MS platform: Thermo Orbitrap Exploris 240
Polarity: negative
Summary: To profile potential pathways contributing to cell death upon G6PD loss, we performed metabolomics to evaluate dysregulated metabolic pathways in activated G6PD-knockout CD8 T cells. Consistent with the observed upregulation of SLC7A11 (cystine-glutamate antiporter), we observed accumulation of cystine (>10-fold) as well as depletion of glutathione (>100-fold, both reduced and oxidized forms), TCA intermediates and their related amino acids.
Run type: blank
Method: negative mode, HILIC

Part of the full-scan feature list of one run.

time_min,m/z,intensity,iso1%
2.53,184.937,2.8e4,-
2.53,215.015,2.4e4,-
2.53,236.953,1.9e4,-
2.55,343.898,9.9e4,-
2.55,119.947,7.7e4,-
2.55,99.008,7.0e4,-
2.55,339.301,6.7e4,-
2.55,280.001,6.3e4,-
2.55,594.583,4.4e4,-
2.55,386.327,4.3e4,-
2.55,402.297,3.6e4,-
2.55,320.895,3.5e4,-
2.55,322.950,3.5e4,-
2.55,555.278,3.4e4,-
2.55,299.913,2.6e4,-
2.55,73.970,2.5e4,-
2.55,135.042,2.4e4,-
2.55,185.963,2.1e4,-
2.56,295.122,9.1e4,-
2.56,416.021,8.7e4,-
2.56,268.264,6.9e4,-
2.56,397.153,6.1e4,-
2.56,129.056,5.3e4,-
2.56,277.931,4.4e4,-
2.56,501.213,4.3e4,-
2.56,242.176,3.9e4,-
2.56,336.327,3.5e4,-
2.56,465.015,2.7e4,-
2.56,169.123,2.4e4,-
2.56,311.186,2.1e4,-
2.56,188.905,1.7e4,-
2.58,219.139,6.9e4,-
2.58,167.144,6.6e4,-
2.58,371.065,5.5e4,-
2.58,154.063,5.1e4,-
2.58,238.145,4.7e4,-
2.58,241.001,4.7e4,-
2.58,283.079,4.1e4,-
2.58,263.165,3.6e4,-
2.58,149.097,3.2e4,-
2.58,199.134,2.6e4,-
2.58,278.928,2.3e4,-
2.58,303.181,2.2e4,-
2.58,338.895,2.2e4,-
2.58,323.171,2.1e4,-
2.58,138.941,2.0e4,-
2.58,167.952,1.9e4,-
2.60,281.139,3.1e4,-
2.60,299.026,2.8e4,-
2.60,311.223,2.3e4,-
2.60,204.913,2.1e4,-
2.60,218.986,2.0e4,-
2.60,362.172,1.9e4,-
2.61,193.087,6.0e4,-
2.61,345.300,5.1e4,-
2.61,718.298,3.2e4,-
2.61,254.140,2.7e4,-
2.61,269.176,2.7e4,-
2.61,227.129,2.4e4,-
2.63,224.028,9.1e4,-
2.63,372.311,6.5e4,-
2.63,325.151,5.7e4,-
2.63,325.133,5.5e4,-
2.63,177.092,4.1e4,-
2.63,415.306,4.0e4,-
2.63,311.307,3.4e4,-
2.63,307.122,2.7e4,-
2.63,183.139,2.6e4,-
2.63,331.285,1.8e4,-
2.63,261.134,1.7e4,-
2.63,179.989,1.6e4,-
2.65,475.327,9.9e4,25
2.65,281.124,8.0e4,-
2.65,191.108,6.9e4,-
2.65,371.328,6.5e4,-
2.65,278.000,6.5e4,-
2.65,118.305,2.8e4,-
2.65,222.103,2.7e4,-
2.65,314.161,2.0e4,-
2.65,163.076,1.9e4,-
2.65,317.270,1.9e4,-
2.65,227.165,1.9e4,-
2.65,72.009,1.8e4,-
2.65,157.087,1.5e4,-
2.65,146.025,1.4e4,-
2.66,669.437,5.1e4,-
2.66,528.070,3.9e4,-
2.66,358.296,3.7e4,-
2.66,225.149,3.6e4,-
2.66,250.981,3.0e4,-
2.66,285.170,2.9e4,-
2.66,298.046,2.8e4,-
2.66,361.259,2.5e4,-
2.66,315.058,2.4e4,-
2.66,93.021,2.3e4,-
2.66,326.306,2.3e4,-
2.66,285.243,2.2e4,-
2.66,229.144,2.1e4,-
2.66,398.229,1.5e4,-
2.66,262.976,1.4e4,-
2.66,185.045,1.3e4,-
2.66,160.914,1.2e4,-
2.68,353.182,9.0e4,-
2.68,373.045,8.8e4,25
2.68,118.306,7.2e4,-
2.68,255.226,6.8e4,-
2.68,298.275,6.6e4,-
2.68,580.166,6.0e4,-
2.68,459.202,4.9e4,-
2.68,441.252,4.8e4,-
2.68,210.931,3.8e4,-
2.68,136.991,3.6e4,-
2.68,697.469,3.2e4,-
2.68,165.092,3.1e4,-
2.68,513.153,2.7e4,-
2.68,226.145,2.3e4,-
2.68,257.139,2.3e4,-
2.68,453.189,2.2e4,-
2.68,118.556,2.1e4,-
2.68,315.137,2.1e4,-
2.68,320.047,2.0e4,-
2.68,199.061,1.9e4,-
2.68,143.071,1.8e4,-
2.68,331.267,1.5e4,-
2.68,170.082,1.4e4,-
2.68,267.160,1.4e4,-
2.70,97.029,8.6e4,-
2.70,535.181,8.0e4,34
2.70,155.071,6.3e4,-
2.70,278.176,6.1e4,-
2.70,209.154,6.0e4,-
2.70,127.040,4.6e4,-
2.70,454.052,3.9e4,-
2.70,270.244,2.8e4,-
2.70,189.092,2.4e4,-
2.70,534.186,2.3e4,-
2.70,227.718,2.2e4,-
2.70,195.102,1.9e4,-
2.70,264.160,1.8e4,-
2.70,338.132,1.7e4,-
2.70,121.015,1.6e4,-
2.70,327.181,1.6e4,-
2.70,658.143,1.5e4,-
2.70,190.016,1.2e4,-
2.71,418.139,9.0e4,-
2.71,448.174,5.7e4,-
2.71,147.946,5.5e4,-
2.71,385.166,5.0e4,-
2.71,595.148,4.6e4,39
2.71,445.199,3.9e4,-
2.71,323.114,3.7e4,-
2.71,207.150,3.4e4,-
2.71,149.945,2.8e4,-
2.71,373.296,1.8e4,-
2.71,120.020,1.4e4,-
2.71,99.045,1.3e4,-
2.73,161.100,8.0e4,-
2.73,265.108,4.9e4,-
2.73,205.867,3.4e4,-
2.73,476.218,3.3e4,-
2.73,127.897,3.3e4,-
2.73,203.869,3.1e4,-
2.73,146.908,2.8e4,-
2.73,355.168,2.7e4,-
2.73,313.238,2.1e4,-
2.73,446.181,1.5e4,-
2.75,105.936,8.6e4,-
2.75,93.034,3.2e4,-
2.75,214.833,3.1e4,-
2.75,215.837,3.0e4,-
2.75,212.835,2.8e4,-
2.75,107.934,2.6e4,-
2.75,194.868,1.7e4,-
2.75,196.867,1.6e4,-
2.75,77.969,1.5e4,-
2.75,226.181,9.1e3,-
2.77,149.009,5.6e4,-
2.77,166.040,3.2e4,-
2.77,311.135,3.2e4,-
2.77,225.062,2.7e4,-
2.77,88.040,2.2e4,-
2.77,252.114,1.8e4,-
2.77,233.924,1.8e4,-
2.77,96.985,1.7e4,-
2.77,273.096,1.3e4,-
2.77,196.937,1.1e4,-
2.77,237.950,1.0e4,-
2.79,174.955,7.1e4,-
2.79,313.931,5.5e4,16
2.79,414.875,3.9e4,33
2.79,292.891,2.5e4,-
2.79,155.947,2.1e4,-
2.79,185.082,1.8e4,-
2.79,272.883,1.5e4,-
2.79,210.914,1.3e4,-
2.79,254.907,1.3e4,-
2.79,227.005,1.1e4,-
2.79,195.906,1.0e4,-
2.79,395.868,8.4e3,-
2.81,194.906,7.6e4,-
